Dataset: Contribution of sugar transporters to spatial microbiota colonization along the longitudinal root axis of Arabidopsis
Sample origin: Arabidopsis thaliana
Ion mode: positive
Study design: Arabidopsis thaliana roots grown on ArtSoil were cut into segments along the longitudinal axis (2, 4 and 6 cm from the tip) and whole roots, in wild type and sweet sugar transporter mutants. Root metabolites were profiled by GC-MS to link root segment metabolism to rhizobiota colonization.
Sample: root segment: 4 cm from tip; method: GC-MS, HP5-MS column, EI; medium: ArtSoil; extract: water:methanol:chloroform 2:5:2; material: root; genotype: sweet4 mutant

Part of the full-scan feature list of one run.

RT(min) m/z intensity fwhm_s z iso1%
20.98 467.1 2.7e3 2 - -
20.98 451.1 6.8e3 2 1 43
20.98 373.0 3.6e3 2 1 41
20.98 389.0 3.5e3 2 - -
20.98 529.1 3.0e3 2 1 54
20.98 390.0 1.9e3 2 - -
21.00 312.1 1.8e3 2 - -
21.00 361.2 4.4e3 2 1 32
21.04 204.1 8.3e3 2 - -
21.04 243.0 2.0e3 2 - -
21.04 299.0 6.1e3 2 1 28
21.04 197.1 6.0e3 2 1 21
21.04 169.0 5.7e3 2 1 20
21.04 315.1 4.1e3 2 1 33
21.04 259.1 2.0e3 2 - -
21.05 352.1 2.3e3 2 - -
21.05 257.0 1.8e3 3 - -
21.05 258.0 1.7e3 2 - -
21.10 221.0 3.3e3 2 - -
21.11 132.0 4.1e3 2 - -
21.11 139.1 3.5e3 2 - -
21.11 325.2 2.0e3 2 - -
21.11 137.1 1.9e3 2 - -
21.11 171.0 1.8e3 2 - -
21.11 201.1 1.1e4 2 1 22
21.11 111.1 6.7e3 2 - -
21.11 71.1 6.6e3 2 - -
21.11 83.1 6.4e3 2 - -
21.11 357.3 6.1e3 2 1 32
21.11 213.1 5.7e3 1 1 22
21.11 247.1 5.7e3 2 1 21
21.11 145.1 5.5e3 2 - -
21.11 85.0 4.8e3 2 - -
21.11 98.0 4.8e3 2 - -
21.11 159.0 4.0e3 2 1 20
21.11 84.0 3.7e3 2 - -
21.11 70.0 3.7e3 2 - -
21.11 82.1 3.3e3 2 - -
21.11 112.0 3.3e3 2 - -
21.11 99.0 3.0e3 2 - -
21.11 109.0 2.9e3 2 - -
21.11 157.0 2.8e3 2 - -
21.11 246.1 2.6e3 2 - -
21.11 170.0 2.5e3 2 - -
21.11 173.0 2.3e3 2 - -
21.11 172.0 2.3e3 2 - -
21.11 185.1 2.2e3 1 - -
21.11 231.0 2.2e3 2 - -
21.11 228.1 2.0e3 2 - -
21.11 154.0 1.9e3 2 - -
21.11 266.1 1.8e3 2 - -
21.12 341.2 8.0e3 2 1 29
21.12 97.0 6.9e3 2 - -
21.12 95.0 4.8e3 2 - -
21.12 113.0 3.4e3 2 - -
21.12 143.0 3.4e3 2 - -
21.12 156.0 2.8e3 2 - -
21.12 229.1 2.4e3 2 - -
21.12 123.0 2.4e3 2 - -
21.12 215.1 2.3e3 2 - -
21.12 497.4 2.1e3 1 1 35
21.12 288.1 2.0e3 1 - -
21.15 361.1 2.2e3 7 - -
21.19 246.1 5.0e3 2 - -
21.19 143.0 4.8e3 3 - -
21.19 84.1 4.2e3 3 - -
21.19 157.0 3.3e3 3 - -
21.19 184.0 1.7e3 5 - -
21.19 201.2 1.4e4 3 1 21
21.19 111.1 9.8e3 3 - -
21.19 129.0 9.7e3 3 - -
21.19 117.0 9.4e3 3 - -
21.19 83.1 8.4e3 3 - -
21.19 145.0 6.9e3 2 - -
21.19 247.1 6.8e3 2 1 25
21.19 213.1 6.8e3 2 1 19
21.19 159.1 6.7e3 2 1 17
21.19 85.1 6.3e3 3 - -
21.19 98.1 6.3e3 3 - -
21.19 95.1 6.0e3 3 - -
21.19 70.0 5.5e3 3 - -
21.19 113.1 5.1e3 3 - -
21.19 112.1 5.1e3 3 - -
21.19 81.0 4.9e3 3 - -
21.19 109.1 4.9e3 3 - -
21.19 139.1 4.4e3 3 - -
21.19 231.1 4.4e3 2 - -
21.19 82.0 3.9e3 3 - -
21.19 173.0 3.7e3 3 - -
21.19 228.1 3.4e3 2 - -
21.19 123.1 3.0e3 3 - -
21.19 171.1 3.0e3 3 - -
21.19 170.1 2.9e3 3 - -
21.19 266.2 2.5e3 3 - -
21.19 154.1 2.3e3 3 - -
21.19 138.0 2.1e3 2 - -
21.19 110.1 2.1e3 3 - -
21.19 68.0 1.8e3 4 - -
21.19 341.3 1.2e4 2 1 30
21.19 357.3 9.6e3 3 1 26
